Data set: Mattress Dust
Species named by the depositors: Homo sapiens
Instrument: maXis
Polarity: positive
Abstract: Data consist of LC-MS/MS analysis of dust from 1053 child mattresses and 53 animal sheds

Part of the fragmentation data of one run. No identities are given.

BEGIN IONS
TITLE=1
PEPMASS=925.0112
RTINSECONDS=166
922.011 999
923.011 407
677.977 41
789.989 41
END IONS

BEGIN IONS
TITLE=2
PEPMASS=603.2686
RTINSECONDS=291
415.164 999
245.069 482
227.059 364
263.080 318
416.167 213
246.072 53
417.165 41
433.174 36
209.047 36
264.082 30
228.062 30
END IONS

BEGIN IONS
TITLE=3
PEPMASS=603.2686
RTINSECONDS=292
415.164 999
245.068 520
263.080 489
227.058 408
416.168 201
433.177 60
228.062 53
417.171 53
246.067 53
END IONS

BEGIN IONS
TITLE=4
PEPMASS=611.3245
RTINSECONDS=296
611.324 999
608.316 143
608.820 135
609.315 70
END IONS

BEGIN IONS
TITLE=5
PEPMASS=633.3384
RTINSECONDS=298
633.339 999
631.334 103
630.835 69
630.328 67
349.180 42
END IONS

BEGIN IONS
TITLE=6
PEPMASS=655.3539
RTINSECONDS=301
655.352 999
652.340 115
652.841 92
653.343 60
437.238 38
133.085 32
525.272 31
END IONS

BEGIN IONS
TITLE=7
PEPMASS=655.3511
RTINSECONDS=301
655.352 999
652.341 133
652.846 113
653.351 69
133.086 39
END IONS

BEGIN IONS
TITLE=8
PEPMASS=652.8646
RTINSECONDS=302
177.113 999
423.083 886
481.266 826
END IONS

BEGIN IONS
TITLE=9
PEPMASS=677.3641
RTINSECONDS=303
677.363 999
674.356 120
674.857 94
675.364 60
133.083 29
675.862 28
END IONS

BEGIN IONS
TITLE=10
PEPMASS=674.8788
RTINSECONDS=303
437.234 999
481.259 790
133.084 689
525.293 657
END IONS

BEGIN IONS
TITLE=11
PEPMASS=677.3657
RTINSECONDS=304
677.363 999
674.359 188
675.359 144
133.085 107
674.858 67
481.259 47
675.860 45
END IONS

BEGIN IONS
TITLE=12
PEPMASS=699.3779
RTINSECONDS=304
699.375 999
696.366 126
697.367 84
696.872 62
177.112 37
END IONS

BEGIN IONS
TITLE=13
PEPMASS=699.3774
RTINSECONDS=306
699.378 999
696.870 193
696.374 144
697.370 69
697.873 48
133.086 42
END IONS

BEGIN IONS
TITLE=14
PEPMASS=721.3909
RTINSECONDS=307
721.390 999
718.883 159
718.383 154
719.383 105
177.110 54
133.088 51
END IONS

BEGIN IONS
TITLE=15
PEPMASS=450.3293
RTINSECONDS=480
450.330 999
347.270 50
END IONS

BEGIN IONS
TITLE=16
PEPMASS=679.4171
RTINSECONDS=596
679.419 999
677.410 73
325.210 47
END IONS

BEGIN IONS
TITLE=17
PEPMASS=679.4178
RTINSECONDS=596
679.420 999
677.401 96
325.211 54
END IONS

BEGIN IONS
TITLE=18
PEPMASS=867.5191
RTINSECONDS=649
867.518 999
424.275 69
864.560 52
END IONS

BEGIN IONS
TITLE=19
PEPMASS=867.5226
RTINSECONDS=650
867.521 999
445.252 34
339.215 21
END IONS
